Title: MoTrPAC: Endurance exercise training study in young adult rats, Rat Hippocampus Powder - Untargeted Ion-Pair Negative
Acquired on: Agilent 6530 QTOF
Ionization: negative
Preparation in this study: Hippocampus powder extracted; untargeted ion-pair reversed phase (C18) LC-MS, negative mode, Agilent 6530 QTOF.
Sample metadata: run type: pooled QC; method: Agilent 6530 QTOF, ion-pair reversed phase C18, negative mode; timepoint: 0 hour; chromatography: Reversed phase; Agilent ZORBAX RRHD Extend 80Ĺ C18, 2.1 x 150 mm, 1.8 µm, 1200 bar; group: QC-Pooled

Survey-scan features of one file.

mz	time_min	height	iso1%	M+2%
527.971	10.91	1.8e4	16	5
652.046	10.96	1.9e4	24	9
130.944	11.21	1.1e4	-	-
1124.087	11.25	9.0e3	49	27
1071.177	11.28	1.8e5	40	21
1082.168	11.28	7.8e3	75	-
1093.158	11.30	5.8e4	41	20
124.984	11.30	2.8e4	-	-
535.086	11.30	6.6e3	56	-
326.193	11.31	3.9e4	-	-
1115.139	11.31	2.2e4	42	22
1137.122	11.33	1.3e4	47	21
1159.103	11.35	7.9e3	45	20
766.107	11.36	2.2e4	23	11
788.089	11.36	7.4e3	28	11
212.979	11.66	9.0e3	-	-
982.992	11.70	4.2e5	21	4
980.017	11.70	2.4e5	22	5
402.298	11.90	1.1e4	28	6
399.323	11.90	1.1e4	29	-
356.172	13.19	6.3e3	24	-
473.218	13.48	3.5e4	33	7
59.015	13.48	9.4e3	-	-
558.329	13.48	7.4e3	34	-
447.135	13.59	1.3e4	25	-
277.181	13.69	1.3e4	16	-
362.158	13.69	6.2e3	-	-
537.343	13.74	7.1e3	35	-
542.333	13.77	3.6e5	32	7
539.359	13.77	3.2e5	33	7
61.988	13.77	1.7e5	-	-
1019.701	13.77	1.3e4	66	26
621.361	13.77	6.3e3	37	-
515.314	13.77	6.2e3	37	48
146.966	13.81	1.1e4	-	-
367.212	13.91	8.2e3	-	-
59.014	13.94	1.1e4	-	-
473.218	13.97	6.4e3	33	-
982.959	14.17	1.4e4	-	-
979.985	14.19	7.8e3	36	-
471.245	14.19	6.2e3	-	-
741.783	14.22	6.3e3	-	-
470.239	14.27	1.9e4	-	-
982.946	14.27	1.4e4	-	-
146.961	14.27	1.4e4	-	-
979.973	14.31	8.1e3	-	-
265.139	14.37	2.4e4	14	4
529.336	14.37	9.1e3	36	-
297.144	14.41	8.1e4	19	7
561.341	14.42	2.0e4	34	12
382.119	14.42	1.4e4	18	-
637.043	14.44	7.9e3	22	12
552.068	14.46	8.4e3	22	-
467.094	14.46	8.0e3	22	-
722.019	14.46	6.2e3	-	-
982.969	14.57	2.2e5	20	3
979.995	14.57	1.0e5	25	-
481.289	14.61	6.6e3	-	-
821.016	14.61	6.6e3	-	-
745.469	14.62	6.4e3	35	-
311.169	14.66	2.1e5	21	5
575.373	14.66	4.2e4	44	14
396.146	14.66	2.8e4	24	7
481.123	14.66	1.3e4	22	-
651.078	14.66	8.3e3	30	-
623.344	14.66	7.3e3	51	21
421.226	14.67	5.5e4	21	-
361.187	14.67	1.8e4	24	15
301.166	14.67	1.6e4	24	-
393.171	14.67	1.1e4	24	-
566.101	14.67	1.1e4	26	12
645.325	14.67	7.2e3	48	30
736.056	14.67	6.8e3	-	-
481.258	14.71	7.0e3	23	-
124.984	14.72	2.0e4	-	-
643.289	14.74	1.5e4	39	-
619.290	14.76	3.5e5	31	7
704.267	14.76	4.2e4	34	11
701.292	14.76	2.4e4	35	9
789.244	14.76	1.8e4	36	-
874.222	14.76	1.0e4	28	-
808.597	14.76	7.6e3	-	-
959.199	14.76	7.5e3	28	-
568.268	14.77	1.1e5	31	7
653.246	14.77	2.0e4	35	9
590.250	14.77	1.0e4	34	-
675.228	14.79	9.4e3	30	12
555.273	14.81	3.8e4	28	8
544.277	14.81	9.5e3	40	-
531.273	14.82	2.4e4	32	11
410.237	14.82	9.5e3	26	-
325.184	14.84	2.1e5	31	6
410.162	14.84	2.3e4	21	-
629.320	14.84	6.4e3	52	21
524.278	14.86	4.7e4	33	6
589.389	14.86	3.7e4	40	12
653.300	14.86	2.0e4	32	-
293.179	14.86	1.4e4	20	-
407.187	14.86	1.2e4	-	-
495.139	14.86	1.0e4	-	-
609.256	14.86	9.7e3	34	-
500.278	14.87	3.0e4	31	-
605.321	14.87	1.9e4	-	-
602.345	14.87	1.3e4	-	-
580.117	14.87	7.8e3	-	-
507.273	14.87	6.7e3	33	-
552.330	14.87	6.7e3	33	-
311.146	14.92	1.1e4	27	-
327.167	14.92	1.0e4	-	-
850.406	14.92	9.5e3	59	25
972.299	14.92	6.2e3	53	-
524.240	14.94	1.6e5	32	6
61.985	14.94	9.9e4	-	-
609.210	14.94	2.7e4	34	-
339.175	14.94	1.2e4	20	-
694.182	14.94	1.2e4	28	-
779.154	14.94	7.8e3	36	-
626.300	14.96	3.4e4	37	10
982.918	14.96	1.9e4	25	6
606.238	14.96	1.8e4	-	-
630.278	14.96	1.1e4	23	-
603.351	15.01	2.8e4	24	-
718.417	15.02	2.1e4	45	14
655.421	15.02	9.3e3	47	15
581.322	15.04	2.5e4	32	-
578.347	15.04	2.0e4	34	7
339.200	15.06	6.6e4	24	7
362.237	15.06	7.7e3	20	-
603.404	15.07	1.2e4	37	-
424.178	15.07	9.6e3	23	-
61.989	15.09	1.3e5	-	-
597.305	15.09	3.1e4	32	9
483.273	15.09	2.3e4	27	8
682.285	15.09	6.6e3	-	-
698.287	15.11	1.1e5	38	9
695.313	15.11	1.0e5	43	9
980.016	15.12	8.3e3	-	-
727.276	15.14	6.9e3	-	-
557.321	15.16	6.5e4	26	-
554.346	15.16	5.4e4	33	-
522.284	15.16	2.7e4	27	-
509.289	15.17	7.4e4	28	7
594.268	15.17	1.1e4	35	-
572.301	15.17	1.1e4	34	-
591.292	15.19	7.2e3	-	-
301.218	15.24	1.1e4	23	-
524.319	15.24	9.2e3	31	-
526.295	15.24	6.6e3	25	-
583.337	15.26	3.4e4	28	-
580.362	15.26	3.3e4	32	-
478.294	15.26	2.5e4	-	-
544.328	15.26	1.5e4	33	-
255.233	15.26	1.1e4	28	-
673.369	15.26	7.1e3	28	13
687.384	15.26	6.9e3	33	-
359.221	15.29	1.1e4	18	-
362.195	15.29	1.1e4	16	-
277.218	15.30	3.4e4	20	-
452.279	15.30	3.0e4	26	4
772.550	15.30	2.4e4	49	-
947.611	15.30	7.4e3	49	-
982.208	15.30	7.1e3	29	10
554.347	15.32	4.1e5	29	6
557.321	15.32	3.0e5	28	6
1052.653	15.32	5.0e4	58	21
636.349	15.32	3.9e4	32	8
642.299	15.32	2.5e4	32	9
1049.678	15.32	2.5e4	58	18
227.202	15.32	2.4e4	17	-
722.534	15.32	2.1e4	46	12
812.254	15.32	1.4e4	33	9
480.309	15.32	9.9e3	-	-
309.205	15.32	8.6e3	20	-
312.178	15.32	8.3e3	21	-
721.328	15.32	6.7e3	40	21
639.324	15.34	2.8e4	34	8
1137.631	15.34	1.7e4	53	23
727.276	15.34	9.6e3	34	-
718.353	15.34	7.6e3	38	-
146.966	15.35	2.6e4	-	-
897.230	15.35	9.3e3	37	-
461.291	15.37	1.7e4	28	-
281.249	15.37	8.6e3	21	-
550.335	15.39	6.5e3	41	30
478.294	15.40	5.6e4	26	-
1078.669	15.40	1.2e4	57	25
560.298	15.40	8.8e3	30	-
563.272	15.40	8.4e3	33	-
437.291	15.42	5.5e4	27	5
528.310	15.42	2.6e4	29	-
59.015	15.42	1.8e4	-	-
580.362	15.44	1.7e5	32	7
583.337	15.44	1.5e5	29	7
774.565	15.44	2.7e4	56	12
631.495	15.44	2.0e4	43	16
662.365	15.44	1.8e4	34	20
665.341	15.44	1.5e4	34	-
1104.684	15.44	1.3e4	48	17
838.270	15.44	1.0e4	30	12
748.550	15.44	9.8e3	48	18
923.246	15.44	7.1e3	35	-
253.218	15.45	8.8e4	19	-
335.221	15.45	2.2e4	26	-
668.315	15.45	1.7e4	35	10
529.425	15.45	1.0e4	38	11
420.198	15.45	8.4e3	20	-
417.224	15.45	8.0e3	38	-
753.292	15.45	7.6e3	32	-
507.442	15.45	7.2e3	44	-
848.581	15.47	2.9e4	58	17
338.195	15.47	2.1e4	-	-
603.440	15.47	1.5e4	37	-
822.568	15.47	8.6e3	54	-
327.233	15.49	1.6e5	27	4
412.211	15.49	3.6e4	26	4
409.236	15.49	2.9e4	25	5
677.455	15.49	1.3e4	48	14
491.239	15.49	7.0e3	31	-
655.472	15.49	6.8e3	56	-
599.321	15.52	6.9e4	35	9
684.298	15.52	8.7e3	29	-
653.456	15.54	1.4e4	54	-
640.347	15.54	1.0e4	41	18
579.440	15.54	8.1e3	-	-
436.284	15.55	2.3e4	-	-
824.582	15.55	1.8e4	47	13
473.283	15.57	8.4e4	35	6
798.566	15.57	1.2e4	50	-
737.487	15.57	9.2e3	51	-
796.435	15.57	7.2e3	51	-
303.234	15.59	9.1e5	24	3
629.455	15.59	2.1e5	44	11
388.211	15.59	1.6e5	24	3
385.236	15.59	9.1e4	23	5
607.473	15.59	7.9e4	46	11
714.432	15.59	2.9e4	40	12
470.214	15.59	2.4e4	29	-
955.676	15.59	2.3e4	57	22
711.458	15.59	2.3e4	47	13
467.239	15.59	2.2e4	34	-
473.189	15.59	1.5e4	29	-
549.242	15.59	8.5e3	34	-
631.253	15.59	6.4e3	-	-
524.300	15.60	3.1e4	28	7
552.217	15.60	9.9e3	28	-
390.269	15.60	7.4e3	-	-
124.984	15.64	3.4e4	-	-
788.522	15.64	8.3e3	44	-
511.305	15.64	6.7e3	50	-
605.456	15.65	5.9e4	46	-
547.277	15.65	2.8e4	23	-
632.256	15.65	9.8e3	42	-
687.459	15.65	9.4e3	52	11
690.433	15.65	8.2e3	41	-
601.419	15.65	6.4e3	42	-
462.300	15.67	1.5e5	25	6
326.193	15.67	4.6e4	18	-
446.214	15.67	2.1e4	24	6
544.301	15.67	1.5e4	31	-
764.522	15.67	9.2e3	43	-
717.232	15.67	8.7e3	35	13
279.233	15.69	4.1e5	23	3
581.455	15.69	8.1e4	40	10
364.211	15.69	7.5e4	21	3
361.236	15.69	6.7e4	21	-
559.473	15.69	4.1e4	40	9
443.240	15.69	1.8e4	30	-
663.458	15.69	1.7e4	37	12
666.433	15.69	1.1e4	40	14
449.189	15.69	8.5e3	22	-
883.677	15.69	7.4e3	65	22
528.217	15.69	7.4e3	30	-
525.242	15.69	6.5e3	31	-
626.347	15.72	8.3e3	42	-
329.249	15.75	2.7e4	24	4
414.226	15.77	7.3e3	22	-
585.352	15.80	2.4e4	33	-
582.378	15.80	1.8e4	-	-
267.233	15.80	7.6e3	21	-
389.298	15.85	1.3e4	28	10
305.249	15.92	1.5e4	20	-
565.287	15.95	1.3e4	29	-
562.313	15.97	7.9e3	37	-
650.264	15.97	6.6e3	23	-
480.309	15.99	5.7e4	29	6
415.307	15.99	1.6e4	26	-
59.015	15.99	1.3e4	-	-
670.330	16.00	1.9e4	30	10
664.381	16.00	1.5e4	36	12
840.284	16.00	1.5e4	34	8
755.307	16.00	1.0e4	31	11
1108.715	16.00	8.7e3	67	28
582.378	16.02	1.5e5	30	7
585.352	16.02	1.4e5	30	6
667.355	16.02	1.7e4	30	13
925.262	16.02	1.1e4	30	9
1010.239	16.02	7.4e3	32	16
611.526	16.04	9.7e3	41	-
778.597	16.05	6.2e4	46	12
860.600	16.05	1.3e4	53	14
863.574	16.05	8.2e3	47	22
255.233	16.07	5.5e5	18	2
511.473	16.07	9.5e4	34	7
419.239	16.07	2.3e4	27	6
618.433	16.07	1.3e4	41	13
585.526	16.07	6.6e3	-	-
533.455	16.09	9.1e4	37	7
337.236	16.09	7.8e4	21	4
340.211	16.09	7.5e4	19	3
615.458	16.09	2.4e4	36	10
501.243	16.09	1.1e4	21	-
811.677	16.09	1.0e4	51	-
504.217	16.09	9.2e3	27	8
425.188	16.09	9.2e3	21	-
422.214	16.10	2.3e4	-	-
608.393	16.12	8.0e3	38	-
611.368	16.12	7.2e3	39	-
559.471	16.15	3.0e4	33	-
537.488	16.15	1.7e4	34	9
641.473	16.15	6.9e3	47	-
635.502	16.19	1.6e4	55	11
804.613	16.19	1.3e4	47	-
416.242	16.19	8.5e3	31	-
413.268	16.19	8.4e3	26	-
281.250	16.20	7.5e5	21	3
585.487	16.20	1.2e5	39	9
366.227	16.20	1.0e5	22	4
563.505	16.20	9.8e4	39	10
331.265	16.20	5.6e4	23	4
445.255	16.20	2.6e4	21	-
670.464	16.20	1.8e4	44	-
363.252	16.22	1.0e5	22	4
448.230	16.22	3.1e4	22	6
667.490	16.22	2.3e4	45	13
451.204	16.22	1.2e4	21	-
889.724	16.22	1.2e4	60	27
530.233	16.22	1.0e4	28	8
533.208	16.22	7.1e3	34	-
752.467	16.22	6.9e3	59	23
527.258	16.24	8.8e3	38	-
464.315	16.30	2.5e4	29	6
549.292	16.30	6.7e3	35	-
911.764	16.39	7.7e3	-	-
307.264	16.45	1.0e4	29	-
470.262	16.47	9.6e3	38	15
826.787	16.47	7.3e3	-	-
269.249	16.52	7.4e3	19	-
1073.010	16.54	9.1e3	103	-
978.594	16.55	2.5e4	62	25
915.598	16.55	2.1e4	65	24
1062.018	16.55	1.8e4	109	-
1081.719	16.62	6.5e3	-	-
741.809	16.64	8.2e3	-	-
996.742	16.65	7.3e3	-	-
762.543	16.80	2.7e4	-	-
847.521	16.95	7.4e3	-	-
447.271	17.02	2.1e4	27	5
453.220	17.02	1.1e4	23	-
283.265	17.03	4.3e5	19	2
368.242	17.03	7.5e4	22	3
589.518	17.03	7.0e4	44	10
567.536	17.03	5.3e4	41	11
450.245	17.03	2.3e4	24	-
671.521	17.03	1.7e4	45	13
951.897	17.03	1.7e4	74	39
674.496	17.03	1.4e4	35	12
529.274	17.03	7.5e3	30	-
365.268	17.05	7.8e4	22	3
532.249	17.05	1.0e4	25	-
535.223	17.05	7.1e3	24	-
916.473	17.12	2.5e4	96	-
309.280	17.15	2.0e4	29	-
1063.028	17.18	8.5e4	107	-
1074.018	17.18	3.8e4	118	-
1084.033	17.20	2.1e4	113	-
1116.510	17.20	1.7e4	105	-
1158.998	17.20	7.6e3	109	-
760.570	17.22	1.0e4	-	-
1095.023	17.22	9.6e3	117	-
668.628	17.28	1.9e4	-	-
730.621	17.33	4.7e4	61	27
805.627	17.37	8.0e3	-	-
727.644	17.38	2.3e4	-	-
765.557	17.40	8.5e3	-	-
807.620	17.42	6.3e3	-	-
787.611	17.43	1.8e4	69	39
763.545	17.43	1.4e4	-	-
882.617	17.43	1.1e4	-	-
884.608	17.43	9.2e3	60	-
667.625	17.45	3.4e4	-	-
727.592	17.45	2.1e4	64	31
868.570	17.45	9.2e3	71	-
808.598	17.47	7.5e4	64	32
790.584	17.47	1.4e4	58	41
887.579	17.47	7.1e3	-	-
759.566	17.48	2.0e4	-	-
764.554	17.48	1.9e4	-	-
728.646	17.48	1.4e4	-	-
822.613	17.48	9.2e3	-	-
883.619	17.48	7.7e3	-	-
